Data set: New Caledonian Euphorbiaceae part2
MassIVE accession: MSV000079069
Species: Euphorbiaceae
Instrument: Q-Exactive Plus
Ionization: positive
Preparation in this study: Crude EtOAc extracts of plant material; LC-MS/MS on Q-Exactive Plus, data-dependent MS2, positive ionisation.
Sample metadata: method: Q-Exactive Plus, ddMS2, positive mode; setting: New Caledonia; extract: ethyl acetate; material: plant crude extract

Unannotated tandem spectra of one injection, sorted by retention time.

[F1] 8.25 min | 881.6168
- 81.0703/2
- 87.0921/1
- 93.0702/1
- 95.0860/1
- 107.0857/1
- 109.1015/1
- 121.1013/1
- 597.4310/1
- 881.6099/100

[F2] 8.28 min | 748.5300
- 89.0602/1
- 463.2506/4
- 464.2532/1
- 748.5253/100

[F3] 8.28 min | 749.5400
- 81.0705/1
- 95.0860/1
- 107.0862/1
- 109.1015/1
- 121.1016/1
- 463.2526/1
- 464.2549/1
- 749.5333/100

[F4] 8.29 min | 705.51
- 301.1765/1
- 419.2260/1
- 420.2281/2
- 705.5078/100

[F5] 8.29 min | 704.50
- 419.2249/4
- 420.2292/1
- 704.4996/100

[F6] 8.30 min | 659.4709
- 81.0704/1
- 375.1996/3
- 376.2026/1
- 659.4711/100

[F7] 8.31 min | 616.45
- 81.0704/1
- 95.0860/1
- 331.1733/3
- 616.4482/100

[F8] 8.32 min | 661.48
- 95.0863/1
- 107.0860/1
- 121.1016/1
- 375.2002/1
- 376.2046/1
- 661.4830/100

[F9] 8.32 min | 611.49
- 57.0706/2
- 63.8836/1
- 69.0706/1
- 71.0862/2
- 81.0706/1
- 83.0861/1
- 85.1018/1
- 89.0603/15
- 95.0860/1
- 133.0863/4
- 311.2948/100
- 312.2981/38
- 313.3011/2

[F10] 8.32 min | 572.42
- 287.1467/4
- 288.1499/1
- 572.4221/100

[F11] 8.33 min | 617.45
- 63.9526/2
- 63.9563/1
- 81.0706/1
- 93.0703/1
- 95.0861/1
- 105.0704/1
- 109.1016/1
- 121.1014/1
- 331.1728/1
- 332.1775/1
- 617.4556/100

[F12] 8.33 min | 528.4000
- 243.1201/2
- 528.3956/100

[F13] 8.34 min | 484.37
- 64.0540/3
- 199.0947/1
- 484.3700/100

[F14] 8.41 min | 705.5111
- 81.0704/1
- 95.0861/1
- 121.1017/1
- 705.5111/100

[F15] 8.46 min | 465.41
- 55.0549/16
- 57.0707/43
- 69.0705/51
- 71.0861/29
- 81.0704/90
- 83.0862/28
- 85.1016/15
- 89.0601/35
- 93.0703/49
- 95.0860/100
- 97.1016/22
- 105.0704/24
- 107.0860/56
- 109.1015/91
- 119.0858/47
- 121.1015/76
- 123.1170/41
- 127.0758/22
- 131.0857/16
- 133.1014/36
- 135.1171/50
- 139.0755/46
- 140.0788/19
- 145.1012/24
- 147.1168/40
- 149.1327/39
- 159.1169/32
- 161.1327/41
- 163.1485/29
- 173.1327/32
- 175.1483/26
- 187.1483/31
- 189.1646/26
- 201.1639/22
- 203.1800/17
- 215.1796/18

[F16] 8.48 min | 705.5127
- 81.0707/1
- 89.0606/1
- 93.0709/1
- 105.0706/1
- 107.0863/1
- 705.5131/100

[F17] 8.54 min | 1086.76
- 1085.7528/87
- 1086.7555/100

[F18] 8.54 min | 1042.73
- 1041.7269/91
- 1042.7294/100

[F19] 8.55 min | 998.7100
- 997.6998/93
- 998.7034/100

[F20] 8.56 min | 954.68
- 953.6748/92
- 954.6779/100

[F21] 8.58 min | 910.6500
- 909.6484/81
- 910.6514/100

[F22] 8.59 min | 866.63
- 865.6220/90
- 866.6255/100

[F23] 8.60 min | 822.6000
- 81.0705/1
- 96.7749/1
- 822.5985/100

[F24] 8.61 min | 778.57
- 81.0703/1
- 93.0702/1
- 95.0860/1
- 107.0861/1
- 121.1014/1
- 189.0920/1
- 778.5726/100

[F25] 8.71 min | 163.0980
- 54.0346/84
- 55.0379/2
- 56.0502/3
- 68.0500/3
- 72.9377/2
- 80.0374/3
- 80.0500/2
- 81.0452/69
- 81.0703/2
- 82.0485/3
- 82.0531/4
- 83.0610/3
- 93.0452/2
- 93.0704/3
- 95.0607/11
- 95.0861/2
- 97.0763/6
- 98.0714/2
- 107.0603/3
- 107.0860/7
- 108.0558/2
- 109.0762/2
- 110.0715/3
- 113.9640/6
- 120.0560/4
- 121.0641/8
- 121.0762/8
- 121.1013/2
- 122.0715/94
- 123.0790/6
- 123.0920/2
- 136.0869/47
- 137.0905/2
- 140.0819/6
- 146.0712/5
- 163.0978/100

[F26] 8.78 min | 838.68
- 59.0611/1
- 81.0704/2
- 95.0861/1
- 107.0861/1
- 119.0861/1
- 121.1014/1
- 133.1014/1
- 159.1175/1
- 553.4079/3
- 554.4112/2
- 838.6904/100

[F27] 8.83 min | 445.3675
- 55.0550/15
- 57.0706/39
- 63.9898/17
- 69.0705/38
- 71.0861/30
- 81.0704/18
- 83.0860/32
- 85.1016/14
- 93.0703/8
- 95.0859/18
- 97.1016/21
- 107.0858/10
- 109.0651/7
- 109.1014/12
- 111.1171/10
- 121.1012/9
- 123.0807/6
- 135.0804/7
- 137.0597/34
- 139.0754/34
- 149.0960/12
- 151.0752/22
- 165.0545/18
- 165.0912/17
- 175.1113/11
- 177.0910/100
- 178.0946/6
- 179.0703/20
- 189.1279/7
- 193.0863/7
- 193.1226/8
- 203.1068/8
- 207.1380/6
- 403.3565/15
- 417.3720/7
- 445.3640/7

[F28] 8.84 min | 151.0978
- 56.0502/3
- 58.0657/2
- 59.0611/3
- 67.0297/6
- 68.0329/2
- 68.0501/14
- 69.0453/11
- 70.0658/3
- 81.0451/3
- 81.0701/2
- 82.0657/6
- 83.0609/9
- 84.0561/5
- 93.0451/4
- 93.0704/3
- 94.0653/2
- 95.0607/4
- 95.0860/3
- 97.0764/5
- 98.0715/2
- 107.0608/4
- 108.0563/3
- 109.0651/3
- 109.0764/17
- 110.0716/49
- 110.0834/7
- 111.0794/65
- 112.0826/3
- 122.0714/6
- 123.0802/2
- 123.0916/3
- 124.0871/16
- 133.0760/2
- 134.0713/13
- 135.0917/3
- 151.0977/100

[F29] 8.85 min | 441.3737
- 55.0549/15
- 69.0704/35
- 81.0704/53
- 83.0861/22
- 93.0705/19
- 95.0859/99
- 97.1015/18
- 105.0700/16
- 107.0859/51
- 109.1014/100
- 111.1172/19
- 119.0856/26
- 121.1014/59
- 123.1170/56
- 133.1013/40
- 135.1169/44
- 137.1325/55
- 147.1167/27
- 149.1323/25
- 151.1114/10
- 153.0912/10
- 161.1324/26
- 163.1481/13
- 175.1480/27
- 189.1636/20
- 191.1799/11
- 201.1640/10
- 203.1792/14
- 205.1953/13
- 217.1950/13
- 229.1958/11
- 231.2106/12
- 243.2107/11
- 245.2271/20
- 257.2264/20
- 271.2416/16

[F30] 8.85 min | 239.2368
- 53.0029/2
- 55.0549/23
- 57.0706/100
- 58.0740/2
- 67.0548/48
- 69.0705/30
- 71.0498/1
- 71.0861/65
- 79.0543/2
- 81.0704/58
- 82.0735/2
- 83.0860/38
- 84.0892/1
- 85.0651/6
- 85.1016/27
- 86.1049/2
- 89.0600/11
- 95.0859/85
- 96.0892/2
- 97.1017/14
- 99.0807/2
- 105.1361/1
- 107.0853/1
- 109.1014/26
- 111.1167/2
- 123.1172/8
- 137.1323/1
- 183.1176/2
- 197.1319/1
- 198.0771/2
- 205.9070/1

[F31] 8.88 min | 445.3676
- 55.0185/6
- 55.0550/21
- 57.0706/60
- 67.0548/12
- 69.0705/83
- 71.0862/40
- 79.0546/7
- 81.0704/48
- 83.0861/62
- 85.1016/21
- 93.0703/26
- 95.0860/46
- 97.1016/42
- 107.0858/30
- 109.1016/30
- 111.0807/16
- 111.1172/29
- 121.1014/21
- 123.0808/7
- 123.1169/13
- 125.0963/5
- 125.1325/8
- 135.1168/20
- 137.0596/12
- 139.0754/100
- 149.0964/6
- 149.1324/23
- 151.0754/15
- 163.1481/16
- 165.0548/25
- 165.0912/27
- 175.1120/5
- 177.0906/15
- 179.0705/11
- 203.1068/11
- 417.3710/7

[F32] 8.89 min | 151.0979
- 56.0503/3
- 58.0658/2
- 59.0611/2
- 67.0297/7
- 68.0332/3
- 68.0502/13
- 69.0454/14
- 70.0657/3
- 81.0452/4
- 81.0703/2
- 82.0657/6
- 83.0609/10
- 84.0561/6
- 85.0762/2
- 93.0452/4
- 93.0703/2
- 94.0655/2
- 95.0608/4
- 95.0861/3
- 97.0765/5
- 107.0607/3
- 108.0562/2
- 109.0643/2
- 109.0766/17
- 110.0717/55
- 111.0556/2
- 111.0795/68
- 112.0828/2
- 122.0716/5
- 123.0807/2
- 123.0919/4
- 124.0872/17
- 133.0761/3
- 134.0713/11
- 135.0919/5
- 151.0978/100

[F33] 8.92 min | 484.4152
- 55.0551/18
- 58.0659/14
- 63.9190/20
- 63.9227/26
- 67.0549/27
- 69.0706/81
- 70.0658/14
- 79.0549/16
- 81.0704/100
- 83.0862/16
- 84.0814/17
- 89.0603/15
- 91.0550/17
- 93.0703/52
- 95.0860/70
- 96.0814/12
- 105.0701/24
- 107.0859/53
- 108.0814/22
- 109.1014/39
- 110.0969/88
- 119.0860/35
- 121.1013/33
- 122.0969/15
- 123.1173/14
- 133.1012/23
- 135.1170/35
- 147.1169/21
- 149.1332/18
- 159.1174/14
- 161.1331/15
- 164.1440/12
- 173.1328/12
- 178.1591/19
- 246.2221/12
- 452.3905/15

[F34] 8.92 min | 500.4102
- 55.0549/17
- 67.0550/28
- 69.0705/70
- 70.0657/17
- 79.0548/22
- 81.0705/100
- 82.0656/6
- 83.0861/16
- 84.0814/45
- 91.0548/16
- 93.0702/50
- 94.0656/6
- 95.0861/56
- 96.0813/15
- 105.0703/30
- 107.0860/48
- 108.0813/25
- 109.1015/42
- 110.0966/15
- 119.0858/36
- 121.1014/37
- 122.0965/16
- 123.1173/14
- 131.0860/7
- 133.1014/32
- 135.1170/27
- 136.1119/7
- 145.1016/13
- 147.1169/20
- 149.1327/7
- 150.1280/24
- 152.1431/19
- 159.1169/16
- 161.1325/11
- 185.1316/6
- 220.2059/5

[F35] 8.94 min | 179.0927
- 56.0138/36
- 56.0500/3
- 58.0656/2
- 68.0500/6
- 69.0452/3
- 70.0656/2
- 81.0451/2
- 81.0702/2
- 85.0766/1
- 94.0655/1
- 95.0607/26
- 96.0559/4
- 97.0400/23
- 97.0764/5
- 105.0701/2
- 109.0763/3
- 110.0715/9
- 111.0794/2
- 111.0918/4
- 112.0871/4
- 120.0557/6
- 121.0759/4
- 122.0713/3
- 124.0871/2
- 136.0869/14
- 137.0821/100
- 138.0659/2
- 138.0859/3
- 138.1023/9
- 139.0978/3
- 151.0972/2
- 161.0822/5
- 161.1324/2
- 162.1022/9
- 163.0978/2
- 179.0930/16

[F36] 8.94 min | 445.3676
- 55.0185/5
- 55.0549/27
- 57.0706/70
- 67.0548/17
- 69.0705/96
- 71.0861/47
- 79.0546/6
- 81.0704/52
- 83.0496/9
- 83.0860/70
- 85.1016/21
- 93.0704/26
- 95.0859/55
- 97.0651/9
- 97.1015/42
- 107.0857/31
- 109.1013/28
- 111.0807/15
- 111.1170/37
- 121.1010/19
- 123.0807/14
- 123.1170/12
- 135.1170/20
- 137.0597/21
- 139.0753/100
- 149.1326/26
- 151.0753/20
- 163.1477/17
- 165.0549/25
- 165.0910/34
- 175.1116/10
- 177.0911/13
- 181.0858/6
- 203.1064/11
- 417.3718/9
- 445.3741/8

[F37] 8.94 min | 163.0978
- 54.0345/88
- 55.0379/2
- 56.0502/2
- 64.0232/2
- 64.0270/2
- 68.0501/3
- 72.9375/3
- 80.0374/3
- 81.0452/71
- 81.0704/2
- 82.0484/2
- 82.0531/4
- 83.0608/2
- 93.0701/3
- 95.0607/13
- 95.0859/1
- 97.0762/4
- 98.0716/2
- 107.0606/2
- 107.0858/6
- 109.0761/2
- 110.0717/3
- 113.9638/10
- 120.0557/4
- 121.0636/8
- 121.0762/6
- 121.1011/2
- 122.0714/97
- 123.0803/7
- 123.0919/1
- 131.9744/2
- 136.0869/50
- 137.0903/2
- 140.0818/6
- 146.0711/4
- 163.0977/100

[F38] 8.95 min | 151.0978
- 56.0502/4
- 58.0659/2
- 59.0610/2
- 67.0297/6
- 68.0331/2
- 68.0500/11
- 69.0453/11
- 70.0657/3
- 81.0452/3
- 81.0704/2
- 82.0655/6
- 83.0608/11
- 84.0560/6
- 85.0764/2
- 93.0450/4
- 93.0702/2
- 94.0657/2
- 95.0607/5
- 95.0860/2
- 96.0811/2
- 97.0763/5
- 107.0605/4
- 108.0562/3
- 109.0764/16
- 110.0715/50
- 110.0835/8
- 111.0793/65
- 112.0826/2
- 122.0712/5
- 123.0664/1
- 123.0917/4
- 124.0870/17
- 133.0762/2
- 134.0712/11
- 135.0915/5
- 151.0975/100

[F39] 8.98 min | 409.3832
- 55.0550/13
- 57.0706/19
- 64.0241/25
- 67.0548/17
- 69.0705/66
- 81.0704/75
- 83.0861/39
- 93.0703/22
- 95.0859/100
- 97.1016/19
- 105.0701/14
- 107.0859/49
- 109.1015/82
- 111.1170/13
- 119.0857/28
- 121.1014/57
- 123.1170/56
- 133.1012/31
- 135.1169/44
- 137.1326/29
- 145.1010/18
- 147.1169/27
- 149.1324/33
- 159.1172/27
- 161.1325/29
- 163.1481/24
- 173.1322/20
- 175.1483/25
- 177.1640/16
- 187.1479/21
- 189.1640/26
- 201.1633/16
- 203.1790/16
- 215.1789/16
- 229.1946/14
- 409.3836/23

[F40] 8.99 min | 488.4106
- 57.0707/13
- 60.0452/4
- 69.0706/3
- 71.0862/11
- 81.0705/5
- 83.0862/3
- 85.1018/8
- 95.0861/4
- 97.1018/2
- 109.1015/2
- 111.1171/1
- 125.0599/1
- 137.0961/1
- 149.0963/7
- 151.0755/2
- 165.0912/100
- 166.0945/6
- 177.0912/14
- 178.0946/1
- 179.1068/3
- 191.1068/6
- 203.1072/2
- 205.1228/5
- 268.3000/2
- 282.3157/2
- 429.3725/1
- 470.4008/3
